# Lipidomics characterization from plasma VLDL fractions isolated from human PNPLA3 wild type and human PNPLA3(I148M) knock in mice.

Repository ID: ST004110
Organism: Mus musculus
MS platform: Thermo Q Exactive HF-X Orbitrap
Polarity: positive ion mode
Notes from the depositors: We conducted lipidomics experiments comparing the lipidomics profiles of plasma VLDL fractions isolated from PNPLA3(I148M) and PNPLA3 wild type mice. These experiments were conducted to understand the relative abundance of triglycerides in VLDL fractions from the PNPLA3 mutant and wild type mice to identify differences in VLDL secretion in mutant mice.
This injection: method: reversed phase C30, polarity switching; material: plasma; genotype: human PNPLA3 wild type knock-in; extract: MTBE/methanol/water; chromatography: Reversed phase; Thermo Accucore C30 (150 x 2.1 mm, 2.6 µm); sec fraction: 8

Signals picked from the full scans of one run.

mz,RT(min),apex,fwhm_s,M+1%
311.2078,23.81,1.4e5,11,-
224.1500,23.81,1.3e5,17,-
638.6275,23.82,2.1e5,17,-
547.2887,23.82,1.7e5,43,-
1021.0993,23.84,2.6e5,189,-
469.3932,23.84,1.8e5,84,-
1098.0894,23.85,3.0e5,193,-
419.3149,23.85,1.9e5,75,-
414.2697,23.85,1.5e5,6,-
321.2646,23.86,1.6e5,5,-
341.1115,23.88,2.7e5,217,-
272.1855,23.88,1.6e5,24,-
293.1721,23.88,1.5e5,10,-
205.0748,23.88,1.4e5,24,-
276.1568,23.88,1.3e5,11,-
262.0502,23.89,2.1e5,184,-
743.6775,23.89,1.9e5,63,-
369.3492,23.89,1.5e5,10,-
349.2344,23.89,1.5e5,5,-
246.1202,23.91,2.3e5,189,-
1022.1024,23.91,2.0e5,132,-
1155.1550,23.91,1.8e5,25,-
209.1648,23.91,1.7e5,77,-
769.6926,23.91,1.6e5,15,-
294.1550,23.92,2.1e5,35,-
307.1391,23.92,1.0e5,6,-
966.0395,23.94,1.7e5,4,-
320.2556,23.94,1.6e5,6,-
296.1329,23.95,1.4e5,10,-
277.2018,23.95,1.4e5,8,-
281.1594,23.97,2.3e5,117,-
735.6374,23.98,1.8e5,20,-
222.1348,23.98,1.8e5,89,-
211.1439,23.98,1.4e5,11,-
228.1456,23.98,1.3e5,9,-
279.1062,24.00,3.8e5,256,-
381.1494,24.00,2.9e5,191,-
288.2530,24.00,1.6e5,8,-
381.3403,24.01,1.7e5,5,-
743.6778,24.01,1.6e5,5,-
281.1722,24.01,1.5e5,24,-
338.2174,24.03,2.0e5,52,-
740.7015,24.03,1.8e5,17,-
725.6878,24.03,1.6e5,19,-
1072.0616,24.03,1.5e5,15,-
233.2011,24.03,1.4e5,9,-
325.2597,24.03,1.3e5,12,-
313.1166,24.04,2.6e5,195,-
207.1492,24.04,1.8e5,12,-
249.1330,24.04,1.7e5,71,-
475.3933,24.04,1.6e5,17,-
212.1586,24.04,1.5e5,11,-
339.2500,24.04,1.5e5,17,-
311.2556,24.05,2.1e5,71,-
224.8931,24.05,1.7e5,23,-
341.2297,24.05,1.4e5,20,-
252.1451,24.05,1.4e5,18,-
413.3236,24.05,1.3e5,10,-
341.1568,24.07,2.4e5,150,-
1042.0266,24.08,2.9e5,146,-
407.3345,24.08,1.7e5,27,-
287.1465,24.10,2.5e5,141,-
220.1056,24.10,1.8e5,28,-
533.5407,24.10,1.7e5,54,-
277.0691,24.10,1.6e5,8,-
222.1713,24.10,1.5e5,8,-
273.1311,24.10,1.5e5,23,-
320.1464,24.10,1.4e5,7,-
279.1571,24.10,1.4e5,9,-
312.2021,24.10,1.2e5,6,-
680.5786,24.11,4.0e5,146,-
549.5381,24.11,1.9e5,68,-
430.3641,24.11,1.7e5,29,-
286.1339,24.11,1.6e5,17,-
219.1239,24.11,1.5e5,6,-
706.5943,24.11,1.4e5,12,-
257.1359,24.13,1.8e5,91,-
332.1487,24.13,1.6e5,38,-
252.1810,24.13,1.6e5,24,-
425.2871,24.14,2.3e5,146,-
537.5062,24.14,1.3e5,9,-
261.2423,24.16,2.1e5,60,-
571.4614,24.16,1.8e5,113,-
524.3673,24.16,1.7e5,27,-
211.0966,24.17,1.2e5,9,-
565.5373,24.17,1.1e5,11,-
296.1331,24.17,1.1e5,5,-
726.6113,24.19,3.1e5,145,-
305.1573,24.19,1.3e5,5,-
600.4686,24.19,1.3e5,8,-
229.1912,24.19,1.3e5,9,-
266.1727,24.20,3.0e5,146,-
542.4265,24.20,2.0e5,182,-
251.1252,24.20,1.8e5,14,-
432.2805,24.20,1.7e5,15,-
254.1610,24.21,2.0e5,29,-
263.0814,24.21,1.9e5,149,-
1077.1627,24.21,1.7e5,6,-
201.1233,24.21,1.4e5,12,-
686.4393,24.23,2.1e5,73,-
266.1473,24.23,1.8e5,10,-
335.9781,24.23,1.6e5,12,-
357.1518,24.23,1.5e5,31,-
309.1670,24.24,1.2e5,14,-
381.3403,24.27,1.7e5,18,-
310.1121,24.27,1.2e5,7,-
210.0849,24.29,2.0e5,105,-
937.0056,24.29,1.6e5,22,-
453.3982,24.30,1.5e5,9,-
440.3138,24.30,1.5e5,30,-
235.1915,24.30,1.4e5,31,-
238.1915,24.30,1.2e5,5,-
638.6275,24.32,1.6e5,33,-
413.3236,24.32,1.5e5,16,-
669.6291,24.32,1.5e5,11,-
212.1951,24.32,1.4e5,7,-
791.6895,24.32,1.4e5,11,-
392.2880,24.32,1.3e5,11,-
380.2773,24.32,1.1e5,8,-
667.6625,24.33,2.0e5,57,-
214.2165,24.33,1.7e5,38,-
547.2887,24.33,1.5e5,35,-
494.4767,24.33,1.2e5,5,-
210.0984,24.35,2.2e5,189,-
815.7173,24.35,1.5e5,18,-
243.1704,24.35,1.4e5,19,-
293.1971,24.35,1.2e5,8,-
406.2929,24.36,2.0e5,147,-
207.1492,24.36,1.6e5,9,-
524.3673,24.36,1.5e5,22,-
272.1856,24.36,1.5e5,16,-
571.4613,24.38,1.5e5,17,-
540.4110,24.38,1.3e5,6,-
267.1434,24.39,1.7e5,36,-
252.1812,24.39,1.7e5,23,-
1072.0627,24.39,1.5e5,8,-
211.1440,24.39,1.5e5,10,-
233.1009,24.39,1.2e5,6,-
215.1754,24.40,2.4e5,152,-
730.6574,24.40,1.5e5,10,-
229.1047,24.42,1.8e5,53,-
311.2076,24.42,1.6e5,8,-
497.4242,24.42,1.3e5,11,-
990.8658,24.43,2.1e5,142,-
297.1669,24.43,2.1e5,59,-
213.1710,24.43,2.0e5,46,-
1126.1213,24.45,2.6e5,146,-
408.3323,24.45,1.8e5,4,-
288.1299,24.45,1.5e5,10,-
283.2243,24.46,3.6e5,148,-
275.1466,24.46,1.8e5,38,-
257.1360,24.46,1.7e5,40,-
307.2127,24.46,1.2e5,9,-
271.1764,24.48,1.9e5,10,-
469.3930,24.48,1.9e5,19,-
325.2597,24.48,1.8e5,19,-
365.1551,24.48,1.8e5,12,-
706.5941,24.48,1.4e5,10,-
257.1724,24.48,1.1e5,7,-
270.1423,24.49,2.2e5,150,-
320.2557,24.49,1.6e5,30,-
765.7197,24.49,1.6e5,10,-
222.1348,24.51,1.7e5,13,-
261.1961,24.51,1.6e5,25,-
305.1571,24.51,1.4e5,10,-
414.2694,24.51,1.4e5,7,-
966.0401,24.51,1.4e5,9,-
743.6775,24.51,1.3e5,11,-
240.1530,24.52,1.8e5,10,-
204.1240,24.52,1.8e5,38,-
496.3847,24.52,1.6e5,15,-
217.1197,24.52,1.6e5,12,-
201.1597,24.54,3.1e5,228,-
744.6732,24.54,2.6e5,74,-
313.9962,24.54,2.3e5,112,-
830.7098,24.54,2.0e5,66,-
1155.1548,24.54,2.0e5,13,-
533.5408,24.54,1.8e5,42,-
725.6876,24.54,1.8e5,29,-
281.2335,24.54,1.7e5,18,-
674.6202,24.54,1.5e5,4,-
723.5186,24.55,1.7e5,11,-
216.1457,24.55,1.5e5,9,-
549.4814,24.55,1.4e5,7,-
466.3757,24.56,1.5e5,4,-
429.3188,24.56,1.5e5,6,-
392.2876,24.56,1.3e5,12,-
218.1080,24.58,1.6e5,11,-
205.0748,24.58,1.4e5,6,-
659.6041,24.59,2.7e5,149,-
667.6628,24.59,1.7e5,11,-
477.4780,24.59,1.5e5,17,-
357.1883,24.59,1.5e5,6,-
1071.9399,24.59,1.4e5,31,-
251.2230,24.59,1.2e5,14,-
285.1921,24.61,1.1e5,11,-
381.3400,24.62,1.7e5,10,-
440.3138,24.62,1.6e5,26,-
420.3316,24.62,1.5e5,9,-
210.1043,24.62,1.3e5,6,-
269.1357,24.62,1.3e5,10,-
717.6138,24.64,2.9e5,183,-
1050.1341,24.64,1.8e5,38,-
254.1610,24.64,1.8e5,28,-
430.3641,24.64,1.7e5,10,-
288.1300,24.64,1.4e5,12,-
222.1714,24.65,1.3e5,7,-
286.1341,24.67,2.0e5,7,-
299.2195,24.67,1.4e5,6,-
270.1558,24.67,1.2e5,5,-
321.1664,24.68,1.3e5,8,-
357.1517,24.70,1.6e5,10,-
987.8953,24.70,1.3e5,8,-
1043.0299,24.71,2.7e5,59,-
369.2976,24.73,2.9e5,109,-
341.2298,24.73,2.1e5,25,-
452.3579,24.73,1.9e5,50,-
469.3928,24.73,1.7e5,4,-
229.1048,24.73,1.5e5,10,-
252.1084,24.73,1.4e5,11,-
685.4360,24.74,3.6e5,147,-
283.1871,24.74,2.0e5,197,-
466.3756,24.74,1.6e5,34,-
477.4782,24.74,1.6e5,8,-
229.1992,24.75,3.4e5,458,-
668.6178,24.75,2.0e5,49,-
453.3979,24.75,2.0e5,38,-
408.3321,24.75,1.8e5,45,-
407.3348,24.75,1.7e5,19,-
235.1915,24.75,1.7e5,12,-
272.1854,24.75,1.6e5,16,-
332.1487,24.77,1.7e5,31,-
831.7101,24.77,1.6e5,10,-
252.1451,24.77,1.6e5,27,-
275.1466,24.77,1.5e5,10,-
937.0046,24.77,1.4e5,4,-
369.2611,24.77,1.4e5,15,-
307.1876,24.77,1.4e5,11,-
310.1120,24.77,1.3e5,16,-
338.2174,24.78,1.8e5,53,-
638.6274,24.78,1.7e5,13,-
228.1456,24.78,1.6e5,35,-
216.1595,24.78,1.4e5,11,-
518.2599,24.80,1.9e5,43,-
283.0802,24.81,3.6e5,249,-
766.7172,24.81,2.9e5,36,-
343.2241,24.81,2.6e5,156,-
378.3210,24.81,1.9e5,39,-
329.1569,24.81,1.7e5,33,-
571.4614,24.81,1.6e5,31,-
337.1043,24.83,3.4e5,149,-
257.1722,24.83,1.6e5,9,-
740.7010,24.84,1.6e5,4,-
815.7169,24.84,1.5e5,19,-
689.6441,24.84,1.4e5,24,-
512.3010,24.86,3.4e5,209,-
705.5909,24.86,2.8e5,144,-
669.6283,24.86,1.9e5,13,-
264.1810,24.86,1.6e5,18,-
496.3845,24.86,1.6e5,17,-
343.2342,24.86,1.2e5,9,-
388.2541,24.87,2.4e5,221,-
547.2885,24.87,1.8e5,27,-
357.1519,24.87,1.6e5,6,-
563.5334,24.87,1.5e5,11,-
791.6900,24.87,1.4e5,5,-
279.1576,24.89,1.9e5,10,-
270.1558,24.89,1.5e5,8,-
1077.1612,24.89,1.5e5,13,-
444.1864,24.89,1.4e5,7,-
373.1831,24.90,1.9e5,101,-
263.1114,24.90,1.5e5,20,-
249.0959,24.90,1.5e5,8,-
259.1517,24.90,1.4e5,10,-
735.6379,24.91,1.8e5,65,-
875.7560,24.91,1.7e5,37,-
222.1713,24.91,1.4e5,6,-
1049.1303,24.93,2.1e5,147,-
257.1145,24.93,1.7e5,6,-
509.4744,24.93,1.6e5,8,-
475.3935,24.93,1.5e5,10,-
285.1920,24.93,1.5e5,14,-
277.0692,24.93,1.5e5,7,-
339.2138,24.93,1.4e5,14,-
360.3236,24.94,2.4e5,146,-
444.3235,24.94,2.3e5,71,-
965.0361,24.94,2.3e5,46,-
340.3321,24.94,2.1e5,51,-
419.3151,24.94,1.8e5,6,-
209.1648,24.94,1.8e5,19,-
453.3252,24.94,1.7e5,56,-
365.1549,24.94,1.6e5,26,-
969.8904,24.94,1.6e5,12,-
349.2343,24.94,1.5e5,17,-
238.1913,24.94,1.5e5,5,-
409.3716,24.94,1.3e5,8,-
286.2375,24.96,1.6e5,19,-
210.1042,24.96,1.3e5,5,-
211.1441,24.96,1.3e5,5,-
743.6774,24.97,2.0e5,21,-
392.2878,24.97,1.5e5,6,-
252.1452,24.97,1.4e5,8,-
739.7037,24.97,1.0e5,6,-
1071.0610,24.99,2.8e5,189,-
937.0049,25.00,1.4e5,12,-
278.2689,25.02,1.6e5,49,-
430.3643,25.02,1.6e5,20,-
333.1880,25.05,3.9e5,324,-
524.3675,25.05,1.8e5,29,-
791.6894,25.05,1.7e5,13,-
270.1559,25.05,1.5e5,6,-
243.0192,25.05,1.3e5,9,-
269.0645,25.06,4.0e5,153,-
686.4392,25.06,1.6e5,14,-
420.3319,25.06,1.4e5,22,-
667.6624,25.07,2.0e5,27,-
261.2423,25.07,1.9e5,12,-
271.1764,25.07,1.6e5,26,-
294.2278,25.07,1.1e5,5,-
214.1800,25.09,1.9e5,9,-
335.9781,25.09,1.7e5,22,-
288.2532,25.09,1.6e5,17,-
669.6282,25.09,1.6e5,10,-
986.8897,25.10,3.6e5,138,31
254.1609,25.10,1.8e5,18,-
989.8621,25.12,3.4e5,74,-
311.2556,25.12,2.2e5,53,-
212.1757,25.12,1.9e5,50,-
1050.1336,25.12,1.7e5,11,-
322.2717,25.12,1.5e5,24,-
483.2719,25.13,2.2e5,142,-
746.6609,25.13,2.1e5,24,-
542.4265,25.13,2.0e5,40,-
320.2557,25.13,1.9e5,38,-
219.1239,25.13,1.4e5,4,-
496.3848,25.13,1.4e5,15,-
685.5893,25.13,1.1e5,5,-
344.1761,25.15,3.7e5,148,-
440.3139,25.15,1.7e5,8,-
1100.0952,25.15,1.7e5,7,-
969.8891,25.15,1.7e5,5,-
814.7148,25.16,2.6e5,145,-
262.0502,25.16,2.3e5,34,-
549.5380,25.16,1.9e5,13,-
1155.1554,25.16,1.6e5,38,-
357.1517,25.16,1.5e5,16,-
309.1533,25.16,1.4e5,12,-
421.3518,25.18,2.2e5,38,-
638.6276,25.18,1.7e5,17,-
725.6870,25.18,1.6e5,7,-
227.1001,25.19,3.8e5,109,-
1127.1245,25.19,2.5e5,139,-
265.1268,25.19,2.4e5,146,-
343.2456,25.19,2.1e5,78,-
533.5411,25.19,1.6e5,7,-
966.0395,25.19,1.6e5,5,-
455.3773,25.21,2.6e5,277,-
414.2698,25.21,1.6e5,5,-
420.3318,25.21,1.6e5,4,-
381.3405,25.21,1.5e5,10,-
257.1360,25.21,1.5e5,9,-
266.1474,25.22,2.0e5,51,-
214.2165,25.22,1.8e5,11,-
740.7007,25.22,1.8e5,18,-
706.6422,25.24,1.2e5,9,-
419.3149,25.25,1.8e5,15,-
313.9960,25.25,1.6e5,5,-
600.4687,25.28,1.4e5,11,-
248.1119,25.29,2.1e5,152,-
204.1240,25.29,2.0e5,45,-
261.1961,25.29,1.9e5,41,-
316.1726,25.31,2.7e5,7,-
251.1251,25.31,2.3e5,25,-
279.1438,25.31,2.1e5,243,-
320.1463,25.31,2.0e5,7,-
323.2440,25.31,1.6e5,8,-
295.2128,25.32,3.9e5,14,-
224.1757,25.32,3.7e5,108,-
210.1602,25.32,3.2e5,16,-
249.1335,25.32,3.1e5,12,-
248.0453,25.32,3.0e5,25,-
276.1566,25.32,2.8e5,12,-
263.1491,25.32,2.8e5,252,-
218.1264,25.32,2.7e5,7,-
281.1593,25.32,2.7e5,8,-
293.2697,25.32,2.5e5,81,-
305.1571,25.32,2.5e5,15,-
258.1561,25.34,4.1e5,10,-
331.2087,25.34,3.6e5,9,-
240.1080,25.34,3.5e5,9,-
311.2076,25.34,3.2e5,6,-
457.2770,25.34,3.0e5,18,-
297.2284,25.34,2.8e5,14,-
273.1310,25.34,2.4e5,8,-
413.3235,25.34,2.3e5,11,-
208.1445,25.34,2.2e5,7,-
263.2229,25.34,2.1e5,10,-
260.1352,25.35,4.1e5,11,-
267.1563,25.35,3.8e5,21,-
277.2021,25.35,3.5e5,17,-
